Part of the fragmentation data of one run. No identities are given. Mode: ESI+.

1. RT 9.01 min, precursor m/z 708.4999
172.9603;403,215.1279;453,380.2415;999,435.2803;479,438.2739;599,438.7805;394,
467.3073;844,473.9738;564,496.3264;654,525.3509;739,525.8463;459,551.3241;517,
554.3685;605,554.8726;599,583.3909;622,583.8864;780,607.3956;754,612.4078;908,
663.4532;847,664.4577;450,670.4521;724,670.9610;415,679.4595;461,695.4756;625,
706.4772;430,706.8860;459

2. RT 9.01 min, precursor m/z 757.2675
254.9694;111,685.4344;138,686.4398;381,687.4399;107,709.4877;150,709.7335;301,
709.9807;238,710.2398;351,710.4917;213,720.4928;122,720.7419;272,720.9923;211,
723.4940;90,723.9940;253,724.2428;409,724.4980;403,724.7435;279,724.9896;163,
735.2549;190,735.4988;137,735.7601;95,738.4962;160,738.7569;279,739.0090;294,
739.2554;209,754.4860;106,755.5241;90,757.2666;999

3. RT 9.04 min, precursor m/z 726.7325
685.4373;999,686.4401;460,687.4395;102,709.4857;263,709.7353;415,709.9863;330,
710.2379;195,710.4866;109,710.7419;35,723.2933;31,723.4896;69,723.7401;96,
723.8991;21,723.9950;560,724.2466;774,724.4978;743,724.7482;441,724.9988;202

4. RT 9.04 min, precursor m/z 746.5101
64.9442;53,240.9498;98,254.9673;109,685.4334;83,709.4849;557,709.7365;999,
709.9832;863,710.2344;502,710.4932;284,710.7495;71,710.9890;47,723.9945;251,
724.2441;294,724.4927;223,724.7460;185,724.9928;77,725.2682;68,730.4973;47,
735.2653;77,735.5037;47,743.0127;51,743.5103;60,744.1151;47,744.3092;129,
744.5098;58,744.6974;59,744.8430;56,746.5117;766

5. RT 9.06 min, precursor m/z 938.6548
438.2823;37,467.3025;16,496.3234;28,525.3445;26,554.8779;18,563.3732;18,
583.3923;17,612.4116;20,612.9092;29,670.9534;22,728.5010;26,786.5333;17,
840.3304;17,840.5812;26,854.5897;20,854.8376;24,891.6219;16,896.3458;20,
898.1257;16,898.3742;39,898.6253;41,898.8770;22,899.3773;19,918.9723;17,
919.3063;34,919.6377;18,936.1457;21,938.6543;999

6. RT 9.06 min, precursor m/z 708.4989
172.9587;492,186.1053;601,240.9504;558,389.2419;824,396.9220;536,409.2581;671,
409.7607;529,415.9298;569,438.2816;697,467.8031;656,496.3275;853,496.8269;737,
525.3453;984,551.3251;514,554.3641;715,554.8661;623,583.8879;496,607.3870;999,
612.4153;685,641.4280;496,663.4598;507,670.9600;521,680.4602;492,694.9737;587,
695.2380;525,695.4821;569,697.2808;587,706.4865;857

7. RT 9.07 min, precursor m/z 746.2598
88.0818;68,709.4828;607,709.7358;961,709.8323;36,709.9868;999,710.2365;412,
710.4879;114,710.7361;109,723.9910;203,724.2455;429,724.4972;303,724.7504;126,
724.9996;97,726.7017;36,730.5111;50,730.8838;40,735.0030;56,735.2482;70,
735.3047;73,735.5099;53,742.2982;43,742.4949;40,743.9102;93,744.0986;49,
744.3054;69,744.5042;62,744.7065;60,746.2616;864

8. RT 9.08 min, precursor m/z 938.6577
99.0525;16,117.0635;16,186.1052;15,273.1730;17,438.2848;23,467.3011;16,
496.3220;19,496.8286;19,525.3514;41,554.3681;17,583.3936;39,641.4314;15,
641.9449;17,670.4531;20,840.3308;23,854.5895;15,855.0968;17,896.1162;16,
896.3615;19,898.1277;19,898.3764;35,898.6288;60,898.8770;18,899.1300;18,
919.3098;20,936.1514;16,936.3943;16,938.6557;999

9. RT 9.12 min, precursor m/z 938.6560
240.9539;17,409.7626;25,438.2847;22,496.3253;34,525.3480;27,525.8438;17,
526.3493;18,554.3663;31,554.8778;17,583.3893;30,612.4117;20,670.4601;19,
728.4991;23,737.5159;17,840.0858;20,854.8528;20,898.1339;23,898.3779;35,
898.6225;33,898.8702;35,899.1219;16,911.6346;19,918.9719;18,935.1396;17,
935.3995;25,936.1497;17,937.1255;18,938.6560;999

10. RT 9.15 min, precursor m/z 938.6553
99.0510;19,186.1035;18,409.2582;17,438.2902;24,467.3101;19,467.8079;19,
495.3130;15,496.8193;20,525.3496;22,583.3937;20,612.4091;26,641.4366;19,
840.3411;31,840.5835;18,854.8351;20,855.0956;25,896.6159;16,897.0865;15,
898.1290;23,898.3771;35,898.6238;29,899.3918;20,902.3839;22,918.9826;18,
919.2998;16,923.3698;16,935.6345;22,938.6544;999

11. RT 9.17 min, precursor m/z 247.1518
107.0351;41,124.0608;999,125.0621;68,148.0645;220,165.0920;129,189.0929;38

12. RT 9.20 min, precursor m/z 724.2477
228.9686;28,254.9638;22,467.3060;21,493.6573;21,496.3258;27,519.2587;23,
583.3930;46,583.8953;25,670.9572;26,685.4380;955,686.4401;315,687.4424;53,
709.4843;395,709.7355;632,709.9874;547,710.2378;341,710.4860;148,710.7374;40,
720.4904;56,720.7463;216,720.9960;270,721.2466;198,721.5002;104,721.6722;36,
721.7418;22,721.8894;36,722.2993;25,724.2484;999

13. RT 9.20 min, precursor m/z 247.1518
83.0298;36,107.0323;118,124.0606;999,125.0641;55,148.0627;220,149.0685;24,
165.0920;85

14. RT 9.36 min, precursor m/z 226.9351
90.9470;999,107.0347;45,124.0611;143,148.0643;121,158.9392;64

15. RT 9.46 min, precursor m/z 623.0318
125.9657;45,269.9235;65,274.9189;38,287.9345;58,289.9319;61,290.9154;63,
309.9410;42,311.9379;42,329.9472;50,331.9430;144,333.9400;43,349.9541;45,
351.9503;99,352.9362;39,353.9478;39,373.9601;49,393.9631;265,413.9717;157,
415.9666;146,455.9829;202,457.9804;81,475.9887;223,477.9850;408,478.9807;46,
540.0040;999,541.0050;76,558.0147;363,623.0309;772

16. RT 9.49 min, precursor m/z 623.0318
125.9659;54,269.9232;36,287.9350;36,289.9321;66,290.9162;43,291.9247;47,
331.9442;129,333.9408;49,351.9514;95,353.9466;63,373.9569;55,393.9625;257,
395.9594;44,411.9734;38,413.9698;168,415.9665;136,455.9823;205,457.9789;62,
475.9897;248,477.9854;353,478.9794;38,540.0037;999,541.0064;82,558.0146;341,
623.0310;749

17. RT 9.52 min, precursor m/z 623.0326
125.9663;46,269.9230;44,287.9361;53,289.9313;65,290.9162;44,291.9245;43,
309.9414;35,311.9371;44,329.9484;55,331.9430;130,333.9378;40,351.9510;86,
353.9458;50,373.9550;38,393.9642;252,413.9719;127,415.9661;142,455.9826;191,
457.9785;62,475.9888;245,477.9852;418,478.9756;38,540.0043;999,541.0063;105,
558.0150;323,623.0314;757

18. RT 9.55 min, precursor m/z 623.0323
125.9662;44,269.9235;39,274.9196;36,287.9353;39,289.9314;84,290.9161;53,
291.9273;36,309.9413;35,329.9474;37,331.9441;151,333.9407;37,351.9505;90,
353.9481;43,373.9554;47,393.9635;230,395.9584;36,413.9710;147,415.9654;127,
455.9816;205,457.9783;62,475.9901;242,477.9851;376,540.0035;999,541.0065;97,
558.0146;324,623.0323;745

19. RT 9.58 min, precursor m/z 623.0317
125.9657;35,269.9232;49,287.9350;40,289.9309;80,290.9154;43,291.9273;37,
309.9393;34,311.9365;38,329.9466;42,331.9431;142,333.9385;37,351.9520;100,
353.9462;56,373.9551;52,391.9683;40,393.9631;238,395.9590;41,413.9698;152,
415.9659;138,455.9828;199,457.9789;66,475.9894;216,477.9849;385,540.0038;999,
541.0069;81,558.0150;330,623.0311;732

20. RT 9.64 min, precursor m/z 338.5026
70.0312;280,84.0148;73,84.0501;214,98.9464;279,110.0434;999,111.0444;87,
115.0597;75,116.9573;113,120.0545;127,129.0766;428,130.0614;168,147.0902;220,
212.9395;86,217.1151;113,226.1373;71,234.9433;98,244.1501;335,248.1359;88,
249.1197;90,256.9509;451,266.1472;79,274.9612;490,276.9228;97,276.9926;90,
292.9743;801,313.0935;95,313.1750;109,319.0386;108

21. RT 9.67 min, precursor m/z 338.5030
70.0315;206,84.0494;236,98.9463;449,110.0433;999,111.0463;119,116.9592;189,
120.0543;113,129.0770;220,130.0615;101,147.0883;173,155.0690;64,176.9162;62,
184.0897;62,195.0654;64,217.1190;77,226.1104;79,226.1398;64,231.1094;92,
244.1502;301,245.1569;62,256.9488;258,266.1467;115,274.9633;397,292.9732;668,
293.9763;75,310.9866;62,313.0996;72,331.1083;112

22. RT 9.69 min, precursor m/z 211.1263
70.0318;464,83.0300;132,86.0658;135,90.8735;125,93.0152;319,95.0294;103,
96.0502;82,98.0305;447,98.9450;140,110.0428;999,111.0477;95,112.0594;86,
114.0640;228,127.9317;64,132.9370;119,138.1030;423,145.9438;89,150.9130;65,
150.9464;147,154.0506;433,155.0580;89,155.1310;122,156.0534;206,162.0797;131,
163.9541;71,169.0750;62,183.1291;183,211.1260;341

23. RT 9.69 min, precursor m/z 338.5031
70.0315;285,84.0495;209,98.9455;412,110.0435;999,116.9584;142,120.0545;199,
129.0773;402,130.0601;165,134.9714;105,136.0513;88,147.0891;200,155.0682;102,
167.0968;86,217.1154;152,226.1118;95,226.1366;125,244.1493;498,248.1364;79,
249.1233;109,252.9518;91,256.9498;450,266.1484;120,274.9612;478,276.9889;100,
292.9735;918,313.0976;104,313.1789;86,331.1070;154

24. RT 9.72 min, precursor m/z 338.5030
70.0311;184,84.0495;171,93.0142;61,98.9460;250,102.0258;56,110.0435;999,
112.0567;64,116.9584;79,120.0549;137,129.0775;239,130.0598;80,134.9727;53,
147.0896;175,167.0974;78,217.1145;116,226.1387;64,231.1083;56,244.1489;273,
250.9574;60,252.9539;58,256.9496;267,266.1465;61,274.9610;205,276.9923;51,
292.9734;406,313.0956;76,313.1755;85,331.1078;86

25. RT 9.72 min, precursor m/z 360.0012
70.0314;173,84.0508;188,98.9454;319,104.9669;65,110.0436;391,116.9588;93,
120.0549;89,129.0777;204,130.9768;87,134.9707;101,141.0805;78,156.0536;66,
167.0693;75,176.0999;66,176.9136;66,208.9458;77,209.0149;69,216.9318;82,
231.1091;99,234.9423;80,252.9583;145,256.9503;614,274.9615;787,275.9636;73,
292.9733;999,293.9793;113,310.9844;81,319.0383;80

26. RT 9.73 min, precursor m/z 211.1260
70.0317;491,82.0206;85,83.0290;225,86.0672;87,90.8737;85,90.9188;45,
93.0146;220,95.0306;73,98.0300;198,98.9453;46,110.0430;999,111.0452;58,
114.0646;148,120.0305;110,125.0445;46,132.8999;50,138.1040;276,150.9132;74,
150.9451;71,152.0464;49,154.0507;416,156.0534;186,162.0805;87,166.0996;61,
183.1292;125,194.0960;57,195.0699;46,211.1267;290

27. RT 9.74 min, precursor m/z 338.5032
70.0319;157,84.0136;100,84.0500;184,98.9464;207,110.0431;999,116.9582;80,
120.0548;159,129.0765;335,130.0610;136,139.0991;64,147.0896;268,155.0729;66,
156.0536;94,167.0975;76,168.0917;68,217.1192;95,226.1392;112,231.1093;80,
244.1509;306,245.1132;75,245.1508;63,248.1340;77,256.9519;179,274.9624;326,
276.9903;93,292.9751;418,313.0983;70,331.1067;100

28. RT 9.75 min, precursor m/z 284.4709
70.0312;80,84.0509;70,93.0151;60,95.0299;67,98.9461;52,110.0433;999,
111.0462;51,115.0588;49,120.0536;41,125.0453;44,138.0415;67,141.0783;42,
151.0624;45,152.0460;40,156.0540;387,162.0807;100,166.0380;44,169.0805;68,
185.0832;63,189.0942;41,207.1085;81,211.1010;482,212.1013;58,217.0919;44,
228.1299;78,231.1085;57,235.1033;247,249.1298;49

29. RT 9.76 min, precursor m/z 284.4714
70.0314;153,83.0296;47,84.0505;59,93.0148;86,98.9457;39,110.0432;999,
111.0464;70,112.0589;66,115.0590;37,120.0534;51,129.0770;49,152.0473;41,
156.0550;314,157.0600;47,162.0800;95,166.0384;46,169.0750;87,185.0824;110,
194.0725;33,207.1055;65,211.1010;466,212.1059;73,217.0893;42,228.1286;155,
231.1068;70,235.1039;213,253.1165;61,278.9562;32

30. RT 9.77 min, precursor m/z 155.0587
70.0308;224,70.9250;115,71.0342;65,71.9071;106,72.9032;999,74.9055;76,
74.9413;57,81.0166;50,82.0336;97,83.0426;77,85.0111;54,88.9363;55,
90.9173;444,98.0321;156,98.9447;235,100.9153;59,107.9468;69,108.9318;84,
109.0485;91,114.9237;50,116.9575;86,125.0451;61,127.0608;216,132.9324;299,
142.9293;57,150.9458;231,155.0590;379

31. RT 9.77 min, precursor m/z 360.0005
70.0321;146,84.0499;159,86.0651;137,110.0431;275,111.0457;70,112.0597;80,
116.9577;100,120.0523;124,129.0764;170,130.9773;60,136.0527;141,148.9889;106,
157.1088;60,166.0391;98,168.9247;65,191.0028;111,195.0667;108,214.1117;96,
231.1110;125,252.9549;145,256.9488;262,266.1446;78,274.9615;380,292.9734;999,
296.9720;85,317.0481;179,319.0436;85,320.8939;83

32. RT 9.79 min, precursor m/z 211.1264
70.0318;268,72.0130;49,81.0126;49,83.0292;195,86.0652;73,93.0153;188,
95.0295;46,98.0308;246,98.9460;42,99.0331;32,110.0436;999,111.0469;68,
112.0574;45,114.0643;107,115.0626;31,125.0452;45,132.9333;33,138.0422;45,
138.1027;249,150.9114;31,150.9456;59,152.0479;35,154.0496;318,155.0565;55,
156.0549;72,183.1289;148,207.1055;42,211.1254;283

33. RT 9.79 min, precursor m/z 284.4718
70.0311;86,84.0517;49,93.0141;70,95.0315;38,98.9460;80,110.0437;999,
111.0476;72,112.0579;78,115.0609;53,138.0422;50,152.0472;97,156.0537;464,
157.0567;37,162.0803;83,166.0381;57,168.0892;36,169.0774;77,185.0833;64,
207.1060;108,211.1009;572,212.1036;95,217.0892;72,228.1303;148,231.1070;68,
235.1024;325,249.1290;53,253.1131;111,266.1574;40

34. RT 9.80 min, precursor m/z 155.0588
70.0321;456,70.9231;148,72.9037;999,81.0135;55,82.0330;165,83.9011;58,
85.0088;64,90.9176;224,98.0311;70,98.9464;103,100.9144;54,109.0498;51,
114.9192;61,127.0609;218,132.9325;408,150.9462;291,155.0594;269

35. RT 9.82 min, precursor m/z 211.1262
70.0316;350,71.0361;40,72.0127;41,72.9044;37,82.0342;55,83.0281;197,
84.0478;35,93.0144;184,95.0304;64,98.0313;251,109.0479;35,110.0433;999,
111.0463;79,112.0599;59,114.0641;147,132.9330;35,138.1033;321,150.9462;69,
152.0490;67,153.0432;60,154.0513;272,155.1316;74,156.0533;240,162.0799;176,
166.1017;35,183.1292;82,189.0947;40,211.1259;228

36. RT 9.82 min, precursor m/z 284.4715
70.0309;161,84.0498;47,93.0144;46,98.9459;46,110.0432;999,111.0459;106,
112.0592;89,115.0588;55,129.0760;51,138.0410;41,152.0479;100,156.0542;421,
157.0557;43,162.0797;98,166.0384;78,169.0763;86,185.0840;66,207.1051;83,
211.1009;503,212.1046;85,217.0933;96,228.1302;132,231.1095;62,232.1079;37,
235.1027;327,236.1041;60,249.1317;37,253.1149;91

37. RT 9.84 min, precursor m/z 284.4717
70.0320;110,83.0288;44,93.0141;57,95.0303;59,110.0437;999,111.0466;56,
112.0581;85,115.0597;55,129.0771;45,136.0615;44,138.0423;40,151.0641;32,
152.0483;77,156.0544;450,157.0562;37,162.0807;81,166.0391;46,169.0772;70,
174.0822;31,185.0822;89,207.1062;97,211.1018;484,212.1065;64,217.0905;55,
228.1292;133,231.1047;45,235.1025;254,253.1148;40

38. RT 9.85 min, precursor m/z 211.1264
70.0312;468,72.0122;64,72.9045;85,83.0297;182,86.0654;100,93.0151;224,
95.0306;108,98.0309;177,110.0437;999,111.0481;56,114.0641;60,120.0272;51,
125.0463;60,127.0618;48,132.9324;53,138.1029;367,150.0429;59,150.9458;49,
152.0478;68,154.0507;402,155.0574;56,155.1322;80,156.0527;101,162.0813;69,
166.1025;77,183.1290;116,207.1063;51,211.1254;291

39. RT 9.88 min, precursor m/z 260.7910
70.0323;79,83.0281;95,84.0480;67,95.0311;78,98.9461;999,99.9499;50,
104.0360;53,110.0436;779,111.0493;51,116.9589;413,120.0551;69,130.9753;57,
134.9720;291,136.0494;54,152.9830;59,156.0531;369,157.9905;62,158.9745;108,
162.0823;163,166.0382;51,176.9855;164,180.0188;49,190.0777;67,194.9981;79,
195.0680;80,207.1048;54,235.1016;201,249.1319;71

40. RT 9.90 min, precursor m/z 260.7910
70.0318;140,71.9191;49,98.9462;917,99.9505;59,102.9402;56,110.0434;999,
111.0470;70,112.0593;125,116.9587;443,120.0538;83,130.9763;75,134.9709;238,
138.0440;55,139.0720;59,140.0570;48,152.9825;88,154.0489;58,156.0537;316,
158.9760;82,162.0806;172,163.0844;55,166.0417;97,167.0043;73,176.9882;150,
194.9974;95,195.0709;61,207.1046;73,235.1036;205

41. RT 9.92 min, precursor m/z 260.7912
70.0317;101,84.0493;45,93.0153;53,95.0299;60,98.9461;999,104.9634;47,
110.0436;761,111.0488;43,112.0588;61,116.9589;477,120.0551;67,125.0487;70,
130.9772;74,134.9716;198,140.0583;90,148.9888;88,152.9841;72,156.0535;223,
157.9904;52,158.9749;103,162.0818;164,167.0022;57,176.9868;109,195.0712;47,
207.1064;102,217.0929;60,231.1061;44,235.1019;171

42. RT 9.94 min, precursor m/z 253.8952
70.0314;231,83.0290;81,84.0498;305,93.0152;60,98.9468;210,104.9638;87,
110.0436;999,111.0466;153,111.9563;97,114.9176;62,129.0767;309,130.9760;79,
132.9334;424,138.0427;62,142.9300;148,148.9900;81,150.9443;380,155.0045;60,
155.9507;237,156.0548;616,173.9628;251,176.0973;323,178.1148;63,192.9619;105,
195.0714;86,195.0949;134,231.1077;396,249.1226;76

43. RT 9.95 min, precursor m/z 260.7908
70.0309;38,83.0298;47,98.9465;999,99.9486;40,104.9637;54,109.0492;44,
110.0434;521,111.0481;50,112.0605;59,116.9592;348,130.9762;56,134.9720;171,
139.9801;48,152.9851;76,156.0529;156,157.0862;48,157.9898;36,158.9738;76,
162.0784;79,166.0368;36,176.9876;52,190.0766;44,194.9978;92,200.9595;42,
207.1050;73,235.1056;111,249.1293;47,253.1165;35

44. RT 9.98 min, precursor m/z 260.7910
70.0314;65,98.9463;999,104.0379;26,110.0434;406,111.0491;45,116.9588;361,
120.0532;35,130.9782;30,134.9717;151,139.9786;35,140.0564;39,148.9886;45,
152.9835;71,156.0550;175,157.0609;34,157.9860;30,158.9809;55,162.0821;58,
176.9874;82,182.9589;28,189.0928;36,194.9998;74,195.0687;72,200.9603;30,
207.1095;69,217.0899;47,235.1038;124,249.1296;86

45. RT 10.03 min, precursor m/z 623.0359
125.9665;44,269.9249;48,287.9376;52,289.9329;81,290.9175;39,291.9286;50,
311.9397;36,329.9494;47,331.9460;143,333.9417;45,351.9535;101,352.9375;38,
353.9492;48,373.9590;46,391.9701;36,393.9661;258,395.9606;43,413.9733;167,
415.9690;145,455.9853;207,457.9821;68,475.9921;223,477.9883;367,478.9844;40,
540.0073;999,541.0098;90,558.0186;338,623.0352;748

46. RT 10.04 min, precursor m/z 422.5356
98.9478;234,104.9636;319,130.9772;902,148.9895;999,156.0555;462,167.0030;440,
182.9321;397,207.1068;375,211.1259;787,217.0913;212,228.1267;253,235.1032;665,
253.1156;300,258.9242;212,276.9352;334,286.1546;418

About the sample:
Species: Paenibacillus
MS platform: impact HD
Material: bacterial culture extract
Time: 48 h
Medium: Nutrient Broth
Treatment: coffee extract
Study: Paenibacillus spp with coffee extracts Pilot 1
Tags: Paenibacillus, Coffee
MassIVE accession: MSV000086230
